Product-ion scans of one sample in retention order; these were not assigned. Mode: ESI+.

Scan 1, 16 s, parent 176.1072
mz | I
68.0544 | 4
70.0714 | 100
71.0571 | 4
82.0666 | 3
84.0532 | 3
84.0855 | 6
86.0685 | 4
87.0478 | 7
96.0460 | 5
98.0639 | 17
101.0146 | 5
102.0624 | 3
113.0753 | 54
114.0593 | 9
116.0735 | 8
119.0224 | 5
130.1013 | 7
131.0216 | 7
133.0394 | 4
143.0236 | 11
144.0274 | 4
155.0268 | 3
159.0820 | 16
161.0335 | 5
162.0355 | 3
174.0354 | 4

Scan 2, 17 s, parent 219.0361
mz | I
83.0036 | 7
101.0137 | 73
102.0146 | 4
103.0127 | 6
111.0088 | 12
113.0131 | 21
119.0240 | 95
120.0256 | 10
121.0223 | 9
123.0105 | 6
129.0084 | 90
130.0095 | 9
131.0238 | 41
132.0258 | 5
133.0243 | 4
137.0342 | 22
141.0086 | 5
143.0238 | 31
144.0248 | 4
145.0212 | 4
147.0186 | 100
148.0200 | 9
149.0182 | 10
149.0328 | 12
155.0240 | 8
156.1059 | 4
159.0204 | 9
161.0340 | 24
162.0375 | 5
162.9980 | 4
163.0323 | 4
165.0294 | 7
173.0341 | 12
177.0285 | 5
189.0384 | 5
219.0363 | 4

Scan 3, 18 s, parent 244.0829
mz | I
84.0489 | 14
84.0862 | 44
98.9795 | 13
112.0566 | 56
119.0244 | 28
126.9781 | 15
127.9783 | 18
131.0243 | 33
143.0243 | 51
144.0255 | 13
144.9889 | 22
145.0191 | 14
146.9882 | 16
153.0132 | 17
154.9714 | 21
155.0218 | 16
155.0817 | 13
159.0039 | 14
161.0332 | 31
162.9980 | 100
164.0006 | 19
164.9967 | 16
170.0322 | 13
172.9827 | 21
173.0349 | 30
177.0324 | 13
182.9678 | 15
190.9925 | 98
191.9933 | 26
192.9906 | 25
195.0395 | 21
200.9778 | 15
218.9875 | 98
219.9881 | 36
220.9852 | 34
244.0811 | 29

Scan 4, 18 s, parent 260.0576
mz | I
84.0859 | 9
84.9664 | 6
98.9799 | 5
101.0137 | 20
113.0133 | 9
119.0242 | 34
121.0203 | 5
129.0085 | 86
130.0093 | 8
131.0232 | 19
137.0320 | 7
141.0075 | 9
143.0238 | 34
145.0400 | 6
147.0186 | 100
148.0203 | 12
149.0168 | 10
149.0342 | 8
152.0315 | 5
154.9734 | 4
155.0233 | 16
159.0177 | 26
161.0343 | 35
162.0370 | 5
162.9983 | 4
163.0338 | 5
165.0290 | 5
167.0345 | 4
173.0335 | 23
177.0286 | 18
179.0274 | 4
185.0366 | 6
190.9913 | 10
219.0395 | 21
220.9867 | 8
229.0442 | 5

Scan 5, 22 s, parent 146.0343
mz | I
84.0501 | 54
84.0867 | 100
84.9663 | 10
85.0346 | 10
85.0906 | 7
86.1023 | 13
86.9989 | 7
87.0506 | 8
88.9952 | 5
91.0614 | 6
98.9824 | 10
105.0085 | 6
105.0514 | 6
107.0040 | 9
113.0149 | 5
113.0364 | 5
116.0058 | 5
121.0400 | 5

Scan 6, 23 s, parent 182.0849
mz | I
77.0438 | 4
84.9644 | 2
91.0596 | 100
92.0629 | 6
95.0545 | 47
97.9743 | 3
98.9821 | 4
101.0130 | 3
103.0610 | 5
105.0500 | 14
107.0542 | 17
109.0706 | 6
113.0138 | 9
113.9690 | 2
116.9950 | 3
117.0609 | 4
118.0698 | 7
119.0257 | 3
119.0541 | 73
120.0562 | 4
123.0111 | 4
123.0489 | 44
131.0232 | 17
136.0801 | 70
137.0829 | 6
143.0235 | 3
147.0491 | 7
148.0432 | 10
149.0344 | 12
151.0325 | 6
153.0179 | 7
155.0221 | 3
156.9813 | 3
157.0049 | 5
162.9991 | 5
171.0284 | 11

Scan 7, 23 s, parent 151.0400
mz | I
61.0190 | 4
66.0239 | 3
68.9886 | 30
82.0193 | 14
86.9982 | 86
87.0310 | 3
87.9993 | 13
88.9949 | 12
95.0662 | 3
96.9927 | 16
98.9811 | 8
100.0297 | 19
101.0315 | 5
105.0086 | 100
106.0091 | 12
107.0063 | 7
110.0142 | 15
110.0400 | 15
110.9798 | 3
111.0159 | 3
118.0399 | 12
119.0402 | 3
120.0366 | 3
123.0188 | 32
124.0217 | 6
124.9982 | 4
125.0176 | 6
128.0238 | 35
128.0478 | 3
129.0261 | 4
130.0214 | 3
133.0393 | 4
133.0550 | 5
135.0343 | 16
146.0332 | 15
149.0332 | 3

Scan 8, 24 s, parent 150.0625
mz | I
61.0173 | 19
66.0245 | 5
68.9886 | 27
82.0197 | 13
84.0492 | 47
84.0874 | 7
84.9635 | 10
86.9982 | 100
87.9992 | 16
88.9954 | 8
96.9939 | 23
98.9794 | 10
100.0285 | 15
101.0133 | 5
102.0604 | 11
105.0079 | 82
106.0091 | 13
107.0069 | 8
109.0583 | 5
110.0132 | 26
110.0403 | 24
111.0169 | 7
116.9951 | 5
118.0400 | 15
119.0226 | 8
123.0177 | 40
124.0200 | 9
125.0131 | 5
128.0240 | 53
128.0505 | 7
131.0284 | 5
133.0370 | 7
133.0554 | 13
135.0348 | 23
136.0180 | 7
146.0343 | 29

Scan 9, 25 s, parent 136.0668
mz | I
65.0207 | 2
77.0196 | 2
82.0458 | 6
91.0600 | 9
92.0295 | 19
93.0504 | 14
94.0455 | 15
95.0500 | 1
95.0662 | 1
98.9790 | 2
105.0529 | 1
107.0524 | 2
109.0551 | 3
110.0401 | 38
111.0449 | 3
119.0402 | 100
120.0244 | 2
120.0427 | 6
121.0433 | 7
136.0666 | 30

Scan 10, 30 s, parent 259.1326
mz | I
84.0509 | 10
84.0867 | 100
84.9652 | 16
85.0899 | 11
86.1033 | 19
98.9806 | 7
101.0135 | 10
110.0742 | 6
112.0590 | 6
119.0245 | 13
122.0999 | 6
126.0679 | 6
129.0090 | 16
129.1088 | 7
130.0575 | 15
130.0914 | 6
131.0119 | 7
132.1069 | 6
142.0527 | 11
143.0231 | 9
147.0188 | 11
149.0365 | 6
158.9324 | 8
161.0355 | 10
168.1064 | 12
170.0856 | 12
173.0304 | 7
195.1171 | 29
207.0215 | 6
213.1301 | 21
219.0393 | 6
229.0449 | 19
234.9578 | 15
236.0470 | 6
254.0573 | 18
255.0627 | 6

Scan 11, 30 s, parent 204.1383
mz | I
71.0575 | 19
71.0661 | 25
84.0867 | 11
84.9663 | 11
86.0991 | 8
86.9983 | 8
96.0501 | 6
99.0505 | 10
100.0804 | 6
101.0119 | 5
102.0971 | 11
102.9751 | 7
110.9800 | 7
113.0113 | 5
116.0746 | 6
117.0594 | 8
119.0226 | 5
120.9855 | 18
122.0653 | 5
128.9918 | 9
130.9817 | 6
133.0358 | 6
134.0862 | 15
137.0520 | 5
138.9970 | 16
154.9887 | 11
156.9779 | 6
157.0059 | 18
158.1329 | 100
164.9738 | 13
172.9985 | 6
174.9879 | 14
182.9850 | 33
195.0419 | 12
200.9944 | 18
204.1393 | 29

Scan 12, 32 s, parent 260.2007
mz | I
84.0504 | 10
84.0863 | 100
84.9656 | 8
85.0890 | 7
86.1022 | 27
101.0145 | 8
119.0221 | 8
129.0082 | 20
129.1076 | 8
130.0547 | 11
130.0915 | 8
131.0222 | 6
137.0381 | 5
143.0238 | 11
146.0311 | 5
147.0180 | 20
147.1169 | 5
148.0217 | 5
149.0178 | 6
155.0239 | 7
159.0194 | 10
160.0858 | 8
161.0343 | 14
173.0347 | 6
174.9874 | 5
195.1178 | 10
200.1324 | 9
213.1254 | 11
215.1452 | 9
216.9554 | 5
229.0461 | 12
234.9527 | 5
236.0485 | 7
254.0534 | 17
255.0603 | 9
256.0555 | 5

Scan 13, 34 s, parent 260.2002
mz | I
84.0508 | 5
84.0865 | 100
84.9660 | 7
85.0882 | 6
86.1022 | 18
111.0070 | 5
119.0254 | 7
129.0081 | 20
129.1082 | 11
130.0541 | 16
130.0908 | 6
131.0232 | 9
141.0043 | 5
143.0229 | 10
146.0294 | 7
147.0177 | 31
147.0795 | 7
147.1195 | 7
149.0172 | 5
155.0221 | 6
159.0185 | 7
161.0338 | 9
167.0278 | 5
173.0326 | 7
177.0171 | 5
178.0954 | 9
195.1187 | 12
200.1308 | 11
213.0509 | 5
213.1281 | 12
216.9522 | 5
219.0338 | 6
234.9556 | 14
236.0472 | 11
254.0588 | 14
255.0572 | 8

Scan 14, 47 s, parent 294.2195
mz | I
72.0865 | 14
84.0867 | 13
88.0437 | 5
107.0528 | 34
110.0754 | 5
112.1198 | 4
114.0720 | 10
120.0849 | 9
136.0810 | 12
149.0276 | 7
149.0640 | 9
158.9971 | 5
162.0600 | 12
165.0586 | 4
182.0881 | 4
206.1215 | 100
207.1253 | 9
221.0563 | 5
224.0180 | 5
233.9987 | 5
250.0247 | 6
252.0126 | 4
270.0216 | 5
277.1935 | 5
294.2168 | 5

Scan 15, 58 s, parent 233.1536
mz | I
74.0671 | 62
84.0888 | 21
86.1026 | 100
130.0703 | 26
131.0901 | 15
132.1071 | 34
142.1293 | 17
158.9347 | 23
164.9922 | 15
187.1495 | 15
198.9346 | 52
203.9425 | 20
216.9419 | 81
230.9337 | 16

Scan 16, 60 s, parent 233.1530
mz | I
74.0651 | 100
84.9657 | 38
86.1028 | 79
132.1056 | 83
136.0818 | 29
158.9283 | 28
168.9290 | 35
176.9417 | 42
186.9395 | 46
198.9347 | 86
203.9405 | 28
212.9208 | 25
214.9226 | 24
216.9440 | 84

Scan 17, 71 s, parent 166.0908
mz | I
84.9654 | 64
91.0591 | 8
93.0744 | 9
95.0547 | 9
102.9758 | 9
103.0599 | 74
104.0637 | 7
105.0486 | 13
106.9683 | 3
116.0525 | 3
117.0654 | 3
120.0853 | 100
121.0885 | 3
128.0547 | 3
133.9852 | 15
142.9892 | 19
145.0565 | 3
146.0645 | 3
163.9670 | 4

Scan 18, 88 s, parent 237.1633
mz | I
72.0858 | 8
107.0544 | 77
121.0726 | 5
149.0625 | 6
150.0620 | 5
167.9220 | 10
168.9274 | 7
169.9356 | 17
174.9901 | 8
183.9135 | 16
185.9285 | 8
186.9410 | 11
198.9344 | 24
201.9286 | 11
203.9438 | 8
204.9502 | 7
213.9265 | 8
216.9426 | 28
220.1370 | 13
234.9552 | 100

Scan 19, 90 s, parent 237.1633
mz | I
72.0862 | 8
107.0544 | 71
121.0692 | 8
149.0614 | 5
168.9282 | 11
169.9361 | 12
174.9888 | 6
180.9251 | 5
183.9173 | 16
185.9297 | 7
186.9400 | 4
194.9120 | 4
198.9352 | 20
199.9330 | 3
200.9346 | 7
201.9258 | 11
203.9441 | 15
204.9502 | 5
213.9264 | 5
216.9459 | 31
219.9375 | 4
220.1355 | 25
234.9551 | 100

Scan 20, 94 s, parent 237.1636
mz | I
84.0888 | 8
107.0544 | 56
121.0697 | 4
144.0849 | 4
149.0638 | 7
167.9218 | 9
168.9308 | 8
168.9804 | 8
169.9370 | 10
183.9177 | 5
198.9337 | 16
200.9286 | 6
201.9298 | 10
203.9395 | 7
213.9247 | 7
216.9455 | 28
220.1382 | 19
234.9550 | 100

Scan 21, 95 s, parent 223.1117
mz | I
103.0593 | 13
120.0862 | 100
121.0875 | 11
154.9127 | 5
156.9783 | 6
166.0844 | 5
174.9887 | 13
179.0077 | 5
184.9748 | 11
208.9379 | 7

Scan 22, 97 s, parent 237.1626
mz | I
107.0542 | 40
120.0844 | 15
123.0658 | 5
147.0492 | 4
149.0195 | 5
149.0671 | 5
151.9274 | 6
166.0917 | 6
167.9199 | 6
168.9350 | 6
169.9358 | 14
170.9684 | 7
174.9887 | 6
183.9140 | 8
185.9305 | 4
186.9373 | 8
198.9330 | 24
201.9268 | 11
203.9393 | 18
204.9510 | 8
213.9271 | 10
216.9443 | 29
217.9430 | 8
220.1363 | 10
234.9542 | 100

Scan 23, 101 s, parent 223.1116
mz | I
93.0758 | 4
103.0609 | 10
105.0487 | 5
107.0573 | 5
108.0731 | 17
120.0857 | 100
121.0868 | 6
130.0710 | 5
134.9469 | 8
138.9698 | 4
158.9746 | 5
166.0921 | 7
174.9911 | 16
176.9835 | 12
185.0866 | 17
186.0931 | 17
187.0969 | 5

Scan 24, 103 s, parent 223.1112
mz | I
103.0602 | 9
107.0647 | 13
108.0719 | 24
120.0853 | 100
121.0886 | 7
166.0873 | 7
174.9912 | 13
176.9837 | 8
179.0076 | 5
184.9740 | 13
185.0868 | 20
186.0937 | 24
188.9769 | 9
194.9962 | 6
221.0622 | 7

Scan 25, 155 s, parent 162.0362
mz | I
89.0444 | 33
90.0472 | 6
91.0600 | 4
92.0557 | 7
105.0491 | 5
106.0707 | 7
107.0529 | 9
116.0549 | 100
117.0400 | 6
117.0606 | 19
119.0224 | 6
126.0361 | 4
128.0302 | 6
128.0541 | 6
133.0585 | 8
134.0646 | 36
135.0713 | 6
142.9879 | 3
143.0390 | 6
144.0491 | 81
145.0552 | 15
146.0631 | 11
148.0073 | 5

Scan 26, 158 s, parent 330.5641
mz | I
116.0542 | 1
134.0643 | 3
144.0495 | 5
148.0445 | 2
162.0595 | 100
163.0626 | 10
174.0271 | 2
190.0542 | 5
192.0373 | 5
200.0056 | 2
202.0216 | 8
208.0646 | 4
210.0476 | 8
218.0169 | 2
220.0317 | 10
221.0350 | 1
228.0576 | 5
236.0277 | 3
238.0425 | 14
239.0456 | 1
246.0110 | 7
254.0366 | 6
256.0530 | 12
257.0565 | 1
264.0219 | 19
265.0243 | 2
282.0318 | 36
283.0344 | 4
300.0417 | 5

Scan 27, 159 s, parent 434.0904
mz | I
162.0594 | 56
163.0632 | 6
190.0540 | 10
191.0565 | 1
202.0222 | 2
208.0641 | 12
209.0665 | 1
220.0316 | 1
230.0461 | 100
231.0495 | 5
236.0415 | 1
238.0430 | 3
246.0107 | 6
256.0528 | 3
264.0213 | 15
265.0248 | 2
282.0316 | 31
283.0345 | 4
300.0424 | 4

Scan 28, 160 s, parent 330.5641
mz | I
116.0545 | 1
134.0654 | 3
144.0491 | 5
148.0439 | 2
162.0595 | 100
163.0625 | 10
174.0273 | 3
190.0541 | 5
192.0371 | 4
200.0059 | 1
202.0216 | 7
208.0646 | 4
210.0476 | 8
218.0162 | 2
220.0320 | 9
228.0579 | 6
236.0278 | 3
238.0425 | 13
239.0443 | 1
246.0107 | 7
247.0145 | 1
254.0373 | 6
256.0525 | 11
257.0557 | 1
264.0216 | 18
265.0243 | 2
282.0318 | 35
283.0352 | 4
300.0420 | 5

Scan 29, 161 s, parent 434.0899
mz | I
162.0596 | 56
163.0626 | 7
190.0537 | 9
191.0572 | 1
202.0212 | 2
208.0643 | 12
209.0680 | 2
220.0319 | 2
230.0462 | 100
231.0489 | 5
238.0425 | 2
246.0111 | 6
256.0526 | 3
264.0215 | 14
265.0250 | 2
282.0319 | 32
283.0357 | 4
300.0423 | 4

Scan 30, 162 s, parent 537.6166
mz | I
162.0594 | 100
163.0627 | 10
164.0651 | 1
190.0536 | 31
191.0565 | 3
208.0644 | 47
209.0668 | 5
236.0426 | 4
238.0427 | 1
246.0097 | 9
256.0536 | 2
264.0219 | 21
265.0232 | 2
282.0316 | 45
283.0344 | 6
284.0328 | 1
300.0419 | 6
301.0474 | 1
327.0422 | 1
328.0386 | 3
411.0818 | 2
439.0746 | 1
453.0632 | 68
454.0654 | 17
455.0682 | 3
457.0541 | 1
471.0724 | 20
472.0767 | 5

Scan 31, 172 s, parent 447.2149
mz | I
72.0848 | 3
84.0853 | 3
86.1031 | 3
89.0433 | 2
110.0764 | 4
117.0356 | 3
129.1079 | 2
130.0750 | 1
136.0795 | 4
145.0334 | 31
146.0368 | 3
147.0481 | 5
149.0655 | 5
156.0816 | 2
158.0652 | 1
161.0647 | 1
162.0542 | 2
165.0560 | 2
175.0433 | 13
176.0457 | 2
177.0586 | 100
178.0610 | 12
185.1727 | 2
197.1377 | 1
200.1448 | 1
203.1026 | 2
211.1140 | 1
282.0339 | 2
293.0806 | 2
311.0948 | 7
312.0923 | 3
323.0967 | 2
327.0929 | 2
341.1044 | 3
359.1139 | 6
403.1411 | 2

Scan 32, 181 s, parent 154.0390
mz | I
102.0506 | 8
104.0548 | 6
116.0548 | 7
118.0666 | 6
128.0543 | 100
129.0598 | 40
130.0697 | 18
132.0483 | 17
144.0458 | 8
145.0531 | 7
146.0653 | 77

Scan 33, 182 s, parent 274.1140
mz | I
81.0751 | 11
91.0588 | 13
95.0548 | 9
105.0746 | 50
109.0700 | 15
110.0757 | 11
120.0854 | 9
129.1048 | 13
130.0709 | 20
133.0693 | 35
137.0643 | 11
146.0645 | 19
151.0814 | 17
161.0603 | 9
184.0120 | 17
186.0252 | 18
198.9352 | 10
202.0216 | 29
202.0628 | 16
204.0384 | 16
208.0589 | 28
209.0642 | 8
216.9481 | 19
220.0315 | 64
222.0481 | 22
228.0457 | 16
230.0164 | 12
234.9547 | 100
238.0425 | 85
239.0445 | 9
240.0582 | 11
241.0730 | 9
246.0552 | 11
248.0272 | 32
252.9654 | 26
266.0376 | 54

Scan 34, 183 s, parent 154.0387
mz | I
91.0604 | 5
102.0531 | 17
104.0559 | 14
105.0500 | 8
118.0723 | 7
128.0539 | 96
129.0614 | 100
130.0694 | 39
132.0489 | 41
133.0536 | 11
144.0496 | 19
145.0600 | 7
146.0645 | 83
147.0693 | 9

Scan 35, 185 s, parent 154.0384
mz | I
102.0508 | 16
104.0530 | 10
117.0608 | 9
128.0547 | 65
129.0612 | 100
130.0686 | 35
132.0496 | 40
133.0541 | 4
134.0259 | 5
144.0485 | 5
145.0552 | 14
146.0645 | 69
147.0686 | 6

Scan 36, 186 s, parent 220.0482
mz | I
84.0860 | 5
84.9667 | 7
107.0535 | 14
118.0704 | 14
128.0536 | 54
129.0524 | 11
130.0704 | 15
132.0471 | 6
134.0677 | 12
141.0484 | 6
146.0645 | 100
147.0687 | 14
156.0588 | 76
157.0429 | 6
157.0644 | 11
160.0267 | 26
162.0612 | 8
169.0292 | 15
174.0229 | 33
175.0220 | 6
183.0283 | 22
184.0137 | 13
184.0562 | 6
186.0282 | 14
194.0563 | 8
200.0653 | 6
202.0215 | 40
203.0239 | 5
204.0360 | 6
209.0500 | 7

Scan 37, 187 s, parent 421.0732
mz | I
70.0702 | 6
84.0864 | 8
86.1021 | 8
110.0774 | 12
116.0757 | 8
120.0864 | 8
129.1078 | 7
130.0919 | 7
136.0813 | 8
146.0632 | 10
175.0800 | 10
192.0707 | 6
210.1533 | 6
214.0487 | 8
220.0313 | 14
222.0470 | 6
230.0146 | 15
230.0442 | 8
238.0444 | 12
240.0570 | 21
247.0940 | 6
248.0267 | 53
258.1910 | 6
266.0376 | 100
267.0461 | 8
273.0662 | 11
275.2163 | 11
276.2001 | 46
284.0462 | 11
302.1236 | 7
321.2197 | 19
339.1375 | 8
339.2310 | 35
418.1280 | 21
419.1294 | 9
421.0688 | 7

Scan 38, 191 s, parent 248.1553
mz | I
84.0865 | 14
91.0597 | 10
103.0595 | 6
104.0664 | 7
105.0736 | 3
107.0542 | 17
110.1022 | 2
112.1176 | 25
113.0763 | 13
119.0536 | 10
120.0621 | 11
123.0486 | 3
129.1431 | 5
131.0543 | 12
132.0596 | 3
135.0480 | 3
147.0468 | 2
153.1060 | 3
154.0831 | 3
155.1222 | 63
156.1263 | 3
163.0416 | 3
169.1067 | 2
178.0809 | 4
179.0897 | 5
181.0694 | 3
182.0771 | 11
197.1000 | 5
197.1317 | 3
207.0843 | 6
210.0713 | 19
211.0787 | 5
212.1787 | 3
225.0945 | 100
226.0980 | 13
229.2052 | 3

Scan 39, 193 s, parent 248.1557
mz | I
84.0863 | 14
91.0596 | 10
103.0595 | 7
104.0667 | 5
105.0479 | 3
105.0760 | 2
107.0542 | 13
110.1018 | 3
112.1171 | 24
113.0757 | 11
113.1210 | 2
119.0542 | 10
120.0603 | 8
121.0699 | 3
129.0740 | 2
129.1430 | 4
131.0537 | 11
135.0482 | 3
147.0478 | 3
154.0824 | 4
155.1224 | 54
156.1251 | 4
163.0431 | 3
178.0819 | 3
179.0898 | 9
181.0692 | 4
182.0769 | 8
197.0991 | 5
207.0846 | 6
210.0706 | 16
211.0776 | 7
212.1791 | 3
225.0946 | 100
226.0984 | 17
229.2057 | 5
239.1109 | 2

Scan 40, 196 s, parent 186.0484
mz | I
56.9731 | 7
77.0456 | 9
84.9670 | 6
91.0593 | 13
93.0771 | 9
95.0550 | 10
103.0578 | 19
104.0603 | 6
105.0497 | 28
107.0538 | 75
121.0701 | 100
133.0017 | 21
149.0631 | 8
151.0106 | 23
159.0134 | 9
169.0240 | 11
174.9888 | 6
175.0084 | 7
177.0271 | 11

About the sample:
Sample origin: Mus musculus
Instrument: impact
Latitude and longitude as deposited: 32.84 N, 117.26 W
Material: feces
Infection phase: post
Treatment: Trypanosoma cruzi infection (CL+Luc)
Method: LC-MS C18 positive ESI, maXis Impact
Time: day 14 post-infection
Health: Chagas disease (infected)
Extract: 50% methanol
